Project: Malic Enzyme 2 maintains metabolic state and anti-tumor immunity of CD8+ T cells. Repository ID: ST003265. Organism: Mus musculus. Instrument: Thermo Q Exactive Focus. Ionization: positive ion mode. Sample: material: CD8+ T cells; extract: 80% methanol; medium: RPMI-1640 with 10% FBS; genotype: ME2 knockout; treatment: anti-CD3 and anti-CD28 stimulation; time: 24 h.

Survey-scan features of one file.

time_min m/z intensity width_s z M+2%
21.20 221.033 1.4e5 230 - -
21.21 219.018 4.1e5 301 - -
21.24 73.076 1.6e5 3 - -
21.26 217.107 4.6e5 12 - -
21.27 119.086 1.7e6 9 - -
21.30 114.091 1.5e6 34 - -
21.38 119.086 1.7e6 17 - -
21.38 177.007 1.4e6 346 - -
21.38 195.018 3.1e5 326 - -
21.46 217.107 4.6e5 11 - -
21.53 237.010 4.4e5 424 - -
21.53 146.918 1.3e5 324 - -
21.58 219.000 1.3e5 271 - -
21.59 217.107 4.5e5 8 - -
21.65 98.975 1.5e6 202 - -
21.76 119.086 1.8e6 8 - -
21.78 114.091 1.5e6 18 - -
21.78 217.107 4.8e5 8 - -
21.85 119.086 1.8e6 6 - -
21.94 254.975 3.7e5 409 - -
21.94 161.029 2.0e5 12 - -
22.00 127.087 1.1e5 309 - -
22.02 119.085 2.0e6 9 - -
22.06 217.107 5.0e5 18 - -
22.11 79.021 3.8e5 293 - -
22.19 183.102 1.3e5 301 - -
22.20 611.185 1.2e5 411 - -
22.22 119.086 1.8e6 12 - -
22.23 198.943 1.1e5 122 - -
22.32 119.086 2.0e6 8 - -
22.34 73.076 2.5e5 6 - -
22.40 281.048 1.7e6 395 - -
22.44 217.107 4.9e5 16 - -
22.46 240.001 5.4e5 253 1 -
22.48 119.086 2.0e6 7 - -
22.48 220.991 1.4e5 235 - -
22.55 119.086 2.1e6 12 - -
22.61 114.091 1.5e6 70 - -
22.63 161.029 1.3e5 7 - -
22.72 119.086 2.0e6 11 - -
22.84 282.048 1.7e5 234 1 -
22.86 217.107 4.7e5 12 - -
22.89 161.029 1.3e5 16 - -
22.93 119.086 2.0e6 11 - -
22.95 88.076 1.6e6 122 - -
22.98 107.070 2.4e5 357 - -
22.99 145.097 1.9e5 475 - -
23.05 331.002 1.0e5 149 - -
23.08 217.107 4.7e5 9 - -
23.08 171.102 1.4e5 386 - -
23.14 73.076 2.1e5 6 - -
23.19 217.107 4.6e5 5 - -
23.19 161.029 1.5e5 12 - -
23.21 119.086 1.9e6 13 - -
23.21 88.076 1.5e6 20 - -
23.21 115.039 1.1e5 11 - -
23.25 114.091 1.5e6 31 - -
23.36 464.143 1.1e5 255 - -
23.37 119.086 2.1e6 7 - -
23.40 199.169 5.2e5 378 - -
23.42 161.029 1.1e5 6 - -
23.44 217.107 4.6e5 13 - -
23.45 115.039 1.1e5 5 - -
23.48 119.086 2.1e6 7 - -
23.53 108.081 1.2e5 187 - -
23.54 88.076 1.5e6 11 - -
23.54 195.065 4.6e5 276 - -
23.54 161.029 1.2e5 9 - -
23.56 119.086 2.1e6 4 - -
23.56 158.012 1.7e6 11 - -
23.59 327.008 2.4e5 493 - -
23.60 119.086 2.0e6 6 - -
23.60 114.091 1.5e6 5 - -
23.60 217.107 5.0e5 15 - -
23.60 287.222 3.8e5 397 - -
23.62 158.012 1.6e6 6 - -
23.65 161.029 1.1e5 8 - -
23.69 304.248 4.0e5 395 - -
23.72 119.086 2.0e6 7 - -
23.74 161.029 1.1e5 26 - -
23.79 161.060 2.3e5 254 - -
23.80 217.107 4.9e5 20 - -
23.82 185.117 1.1e5 224 - -
23.89 283.045 1.4e5 253 - -
24.01 223.096 1.3e5 350 - -
24.04 119.086 2.1e6 36 - -
24.17 176.998 1.6e5 238 - -
24.21 217.107 4.5e5 15 - -
24.24 91.054 4.5e5 261 1 -
24.30 73.076 2.3e5 4 - -
24.30 115.039 1.1e5 5 - -
24.32 161.029 1.1e5 15 - -
24.35 217.107 4.2e5 9 - -
24.38 288.196 6.0e5 260 - -
24.42 119.086 2.1e6 18 - -
24.47 217.107 4.6e5 7 - -
24.51 463.146 1.6e5 266 - -
24.51 161.029 1.2e5 29 - -
24.53 158.012 1.7e6 59 - -
24.61 223.064 1.2e5 250 - -
